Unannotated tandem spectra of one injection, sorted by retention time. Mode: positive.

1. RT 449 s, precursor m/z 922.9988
175.991   10
185.947   7
212.917   5
227.921   5
228.907   6
229.921   7
237.075   4
247.932   33
249.918   4
250.913   6
256.969   7
259.930   6
299.920   7
319.937   7
321.929   16
339.937   4
341.927   8
342.936   5
350.959   4
433.942   9
451.962   5
453.950   14
454.925   7
543.947   5
545.958   12
563.970   6
565.964   21
566.974   6
657.969   7
675.983   5
677.976   64
678.964   11
769.976   4
789.986   60
790.997   11
923.006   100

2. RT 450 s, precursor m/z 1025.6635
87.044   19
140.073   8
141.077   6
183.064   5
226.887   3
234.880   3
235.077   6
241.098   3
286.058   4
299.148   3
337.110   3
342.867   3
365.146   3
366.125   5
366.799   3
435.148   3
500.754   4
574.951   4
641.011   5
756.409   3
787.404   4
807.480   4
817.575   4
828.420   3
881.507   4
923.611   3
964.843   3
979.653   10
980.660   5
980.727   3
981.418   3
1018.914   4
1021.708   8
1022.713   4
1022.994   5
1025.656   100

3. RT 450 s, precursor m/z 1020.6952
87.044   100
145.094   20
153.136   21
227.928   15
267.275   20
288.833   18
337.097   12
380.953   16
436.288   14
445.210   12
462.689   15
491.273   13
511.333   16
536.785   12
605.204   15
637.618   14
647.253   13
679.550   15
703.308   21
771.311   17
779.351   15
923.646   16
928.460   18
943.584   18
960.411   21
977.799   14
980.654   20
981.626   18
1020.694   62

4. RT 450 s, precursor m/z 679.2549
227.948   3
236.241   2
262.909   3
264.869   3
291.193   3
302.956   3
337.103   41
338.103   10
339.119   5
350.214   2
365.134   100
366.141   12
367.087   2
367.143   6
410.270   3
412.836   3
459.216   2
494.701   4
531.314   3
553.676   4
643.456   3
676.463   2
677.021   3
677.406   15

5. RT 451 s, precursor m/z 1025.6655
87.044   5
184.055   4
204.145   4
296.848   4
299.149   4
311.302   3
380.802   5
415.749   4
420.812   7
440.169   4
449.268   3
495.048   4
519.247   3
566.082   6
631.434   5
647.395   4
653.851   4
783.158   5
805.409   5
806.521   4
807.533   4
808.421   3
864.972   5
911.597   4
927.023   4
965.996   6
979.636   10
980.091   4
980.665   3
1009.222   4
1020.705   6
1021.632   4
1021.724   12
1022.740   5
1023.312   4
1025.666   100

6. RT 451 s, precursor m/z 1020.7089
87.044   76
142.949   30
187.093   22
203.137   36
233.169   25
254.909   29
261.163   26
262.083   32
262.911   39
337.082   24
346.136   22
360.875   29
362.936   25
370.884   38
379.762   26
383.216   36
421.731   25
525.119   29
536.270   36
672.440   34
687.173   25
721.670   28
757.144   37
765.571   46
802.612   33
824.459   32
825.342   33
879.382   33
884.227   28
937.614   25
977.991   25
979.667   46
981.648   28
1016.507   25
1018.614   24
1020.696   100

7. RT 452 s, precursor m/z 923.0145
175.987   4
228.911   4
229.922   5
232.930   3
238.956   4
245.936   5
246.920   4
247.930   15
250.914   3
257.937   3
291.942   3
299.927   6
319.933   7
321.930   9
339.941   3
341.935   16
398.434   3
429.945   4
431.946   4
433.944   9
451.948   3
453.946   15
454.937   4
543.946   4
565.963   24
655.987   6
657.966   7
675.987   4
677.906   5
677.973   28
678.983   10
679.976   3
789.988   55
790.987   5
792.010   4
923.014   100

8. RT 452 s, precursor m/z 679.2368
219.031   2
283.264   2
337.104   56
338.114   14
357.283   2
365.136   100
366.139   16
367.145   3
677.411   6

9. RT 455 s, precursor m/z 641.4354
89.061   8
101.095   8
117.091   13
150.137   6
164.932   7
175.136   11
193.121   6
201.093   6
215.131   8
233.172   6
244.170   9
245.002   5
273.179   7
280.846   9
301.024   7
311.292   5
338.087   7
341.266   6
357.285   9
364.828   5
365.152   15
476.833   6
524.083   5
525.327   11
543.251   5
557.643   6
574.270   6
587.223   5
596.033   13
602.875   9
626.478   6
627.384   5
637.532   6
638.549   5
639.463   6
641.435   100

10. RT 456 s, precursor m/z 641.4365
99.039   4
117.089   12
133.087   5
153.004   5
158.972   5
163.145   9
176.131   4
186.122   9
203.141   4
215.142   13
233.084   7
244.166   5
261.182   4
273.696   4
283.258   7
302.214   4
309.278   4
325.177   6
331.232   4
357.279   4
379.293   5
388.791   4
392.319   4
416.777   4
429.260   5
429.304   6
438.120   5
462.264   4
465.352   5
568.704   4
575.857   4
630.457   4
638.949   5
639.002   5
639.457   17
641.431   100

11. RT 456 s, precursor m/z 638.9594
85.103   60
175.130   100
186.123   51
196.972   35
205.107   35
215.148   47
223.164   46
234.178   32
244.170   46
277.014   42
284.889   35
309.261   46
311.292   37
311.902   56
337.104   40
357.275   65
357.719   44
365.122   53
366.271   54
382.857   42
400.230   33
428.311   32
453.321   35
485.286   47
505.345   40
538.531   32
545.365   32
569.667   33
595.176   32
597.716   37
601.677   53
635.393   49
636.843   40
637.126   37
638.961   40

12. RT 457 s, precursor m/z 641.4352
75.068   3
81.030   3
82.033   3
117.093   3
157.100   9
175.133   8
186.121   11
215.150   2
244.169   3
259.892   3
273.198   3
273.694   6
275.197   2
281.263   3
283.260   2
303.131   4
337.103   3
341.686   4
357.273   6
358.276   6
368.331   3
375.044   3
476.343   3
552.823   3
598.542   3
619.408   2
630.446   6
630.950   3
638.535   6
638.952   10
639.441   7
641.437   100

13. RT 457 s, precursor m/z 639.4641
89.055   31
117.092   37
118.090   22
149.060   23
160.075   29
164.931   35
175.132   100
215.150   46
244.168   52
247.164   28
281.290   23
291.212   23
302.209   25
308.217   27
337.102   30
338.345   24
357.286   35
390.254   27
411.359   22
470.114   36
476.842   25
483.117   25
532.762   25
601.204   28
614.575   26
630.949   23
631.980   25
632.476   23
633.778   30
636.358   31
637.540   75

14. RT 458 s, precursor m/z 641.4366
81.033   3
117.005   3
117.089   4
135.116   2
157.031   2
159.136   2
175.132   6
177.137   2
186.119   3
189.002   2
191.180   2
213.113   2
215.147   6
233.167   5
262.906   2
273.194   3
291.214   2
302.712   2
331.717   2
357.284   4
365.131   5
386.976   2
513.097   2
537.750   2
541.303   2
597.484   3
602.884   3
630.463   4
630.958   2
638.967   12
639.453   4
641.434   100

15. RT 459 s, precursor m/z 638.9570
81.032   48
87.044   33
101.093   59
103.056   28
117.093   70
171.011   33
175.129   81
216.148   88
233.156   30
261.215   36
273.191   81
283.246   32
302.210   26
321.012   27
331.224   48
337.106   42
343.144   33
357.229   31
360.748   32
382.341   31
415.803   30
418.761   35
446.856   31
447.815   27
464.935   28
540.781   48
621.448   27
623.181   36
630.432   47
630.941   48
637.387   26
638.958   100

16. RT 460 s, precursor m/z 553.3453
81.034   26
87.043   57
101.094   22
145.083   32
153.011   29
200.122   43
223.057   34
225.045   16
229.106   20
258.164   36
261.169   50
267.122   25
272.918   17
281.055   14
287.003   16
296.324   17
297.086   18
299.057   22
305.873   30
337.108   79
338.110   14
355.070   24
371.104   25
381.901   22
391.778   16
404.866   14
453.952   20
509.406   24
530.830   28
545.364   17
550.624   100
550.861   28
551.357   18
551.626   72

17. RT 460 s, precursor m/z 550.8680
81.031   22
87.044   100
101.094   13
139.075   16
145.085   12
164.944   12
168.077   10
185.155   16
198.085   12
200.116   14
217.140   12
224.013   10
225.042   9
229.118   15
258.153   20
261.166   13
272.167   11
282.225   12
291.214   14
298.352   16
304.843   10
337.094   15
338.128   15
358.200   14
401.131   9
410.286   9
418.747   9
451.040   10
475.287   20
502.769   9
517.320   9
527.989   10
530.357   18
546.981   12
547.388   9

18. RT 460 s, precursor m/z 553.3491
87.045   20
89.054   7
101.060   9
131.093   5
136.981   7
172.002   7
184.069   7
200.117   11
227.102   7
229.155   8
261.153   8
285.892   7
298.343   16
299.077   5
338.108   8
371.088   7
417.249   6
426.077   7
455.744   5
457.201   6
470.990   11
471.370   6
478.707   5
487.011   6
505.118   9
523.667   9
528.001   7
530.845   7
531.960   5
550.423   9
550.626   50
550.833   5
551.382   10
551.639   36
553.343   100

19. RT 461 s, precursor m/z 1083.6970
87.040   12
261.148   4
286.866   5
288.242   4
304.800   3
337.105   10
371.244   3
408.375   3
414.321   3
427.047   3
517.221   5
556.358   4
617.033   5
617.746   4
633.889   6
660.494   4
693.877   4
716.058   3
721.593   4
772.473   4
835.642   5
874.453   4
921.523   3
921.601   4
926.149   7
973.285   4
979.655   4
992.057   6
1010.887   5
1025.679   4
1037.709   17
1038.706   7
1065.113   5
1079.758   12
1080.737   6
1083.709   100

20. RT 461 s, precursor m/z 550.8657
81.030   9
87.044   100
143.090   10
185.184   11
188.156   10
209.009   11
215.104   17
223.059   10
229.143   29
247.835   19
271.263   14
287.177   12
298.353   10
299.060   13
337.076   12
346.729   16
353.228   13
367.288   10
371.112   11
401.224   14
414.236   11
460.399   17
490.022   10
501.330   17
529.011   29
530.349   28
530.471   18
533.410   19
548.374   17
548.494   12
548.898   12

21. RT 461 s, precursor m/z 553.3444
87.045   31
105.033   7
141.045   8
182.968   8
185.112   10
199.106   6
200.125   18
221.135   7
223.066   7
225.047   21
235.085   5
261.174   13
287.168   6
298.339   8
299.065   11
319.203   6
328.799   7
337.104   20
341.158   6
343.040   7
355.280   10
371.104   11
430.794   6
465.234   6
475.284   6
488.973   7
511.108   6
528.497   8
537.979   8
549.800   9
550.619   44
550.868   12
551.425   8
551.631   15
551.703   11
553.348   100

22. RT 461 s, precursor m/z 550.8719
81.034   26
87.043   100
115.069   19
133.077   21
167.980   22
200.119   86
203.055   21
203.130   22
213.118   19
231.087   23
233.076   19
233.181   19
251.769   23
256.159   24
273.070   20
284.161   20
287.692   34
296.322   20
298.347   44
299.065   40
337.098   39
342.900   24
343.266   32
355.059   22
356.041   25
374.666   33
456.172   28
469.077   23
486.720   19
490.271   19
510.044   27
511.947   19
516.310   22
530.873   32
547.482   22
550.877   47

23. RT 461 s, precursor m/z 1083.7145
86.095   5
87.045   9
115.965   4
140.955   4
164.928   3
173.078   3
203.127   3
204.079   4
226.112   4
248.878   4
298.934   7
299.142   3
354.213   3
391.180   6
412.365   4
412.747   3
423.308   5
434.272   4
464.696   3
475.277   4
588.944   3
629.666   3
736.489   3
788.324   3
863.560   4
897.224   4
954.958   4
1037.693   5
1039.712   3
1046.931   3
1048.377   5
1063.458   4
1065.197   5
1079.758   12
1080.778   4
1083.703   100

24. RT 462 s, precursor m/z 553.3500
87.042   11
88.049   5
115.958   4
145.093   6
164.913   5
164.931   5
195.131   4
200.125   9
225.027   6
226.116   5
242.267   4
244.161   6
255.089   5
270.290   5
271.090   6
287.187   6
299.037   4
329.313   5
337.096   12
338.109   8
365.142   6
407.327   5
417.258   8
457.049   5
502.696   6
531.343   4
537.496   6
549.260   6
550.502   4
550.624   28
551.285   7
551.339   5
551.383   8
551.584   7
551.626   15
553.346   100

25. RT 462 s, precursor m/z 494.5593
156.987   3
160.961   2
164.928   3
171.017   3
175.137   3
191.060   4
233.952   3
245.182   3
338.071   4
362.199   4
394.841   4
396.758   3
398.831   2
404.150   3
406.188   2
409.003   2
413.253   2
415.690   3
419.250   2
428.791   2
435.146   2
436.334   3
448.799   2
452.307   3
466.746   2
475.328   3
478.275   3
487.767   3
489.320   3
494.565   100

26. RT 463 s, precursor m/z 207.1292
83.062   7
107.065   7
123.078   6
124.087   15
125.072   6
148.087   62
165.113   100
166.098   38

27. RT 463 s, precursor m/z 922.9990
166.035   5
185.951   5
194.971   5
229.924   6
230.927   9
233.974   5
243.948   5
245.933   10
247.933   34
250.920   10
297.992   5
321.932   26
328.142   5
341.936   5
411.940   6
413.951   7
431.951   8
433.939   21
451.970   8
453.946   26
492.950   5
523.958   6
543.955   7
545.958   9
563.969   6
565.962   50
566.957   13
657.972   20
675.984   14
677.977   91
678.964   20
679.988   5
703.605   6
789.653   7
789.988   100
790.994   22

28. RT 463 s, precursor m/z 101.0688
97.008   5
98.008   9
101.071   100

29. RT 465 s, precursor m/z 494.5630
93.067   6
111.118   7
313.276   4
450.736   4
451.202   3
481.247   5
491.191   4
491.252   5
494.568   100

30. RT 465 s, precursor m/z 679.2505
127.169   2
140.048   2
237.164   3
243.099   3
252.869   2
267.154   3
267.184   2
337.105   59
337.213   2
338.105   9
364.255   3
364.932   3
365.135   100
366.140   34
367.153   5
676.623   2
677.428   8

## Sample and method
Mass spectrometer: maXis
Study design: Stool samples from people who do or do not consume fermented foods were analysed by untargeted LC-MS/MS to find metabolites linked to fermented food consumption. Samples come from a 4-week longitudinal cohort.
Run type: blank
Title: Danone fermentation study
Repository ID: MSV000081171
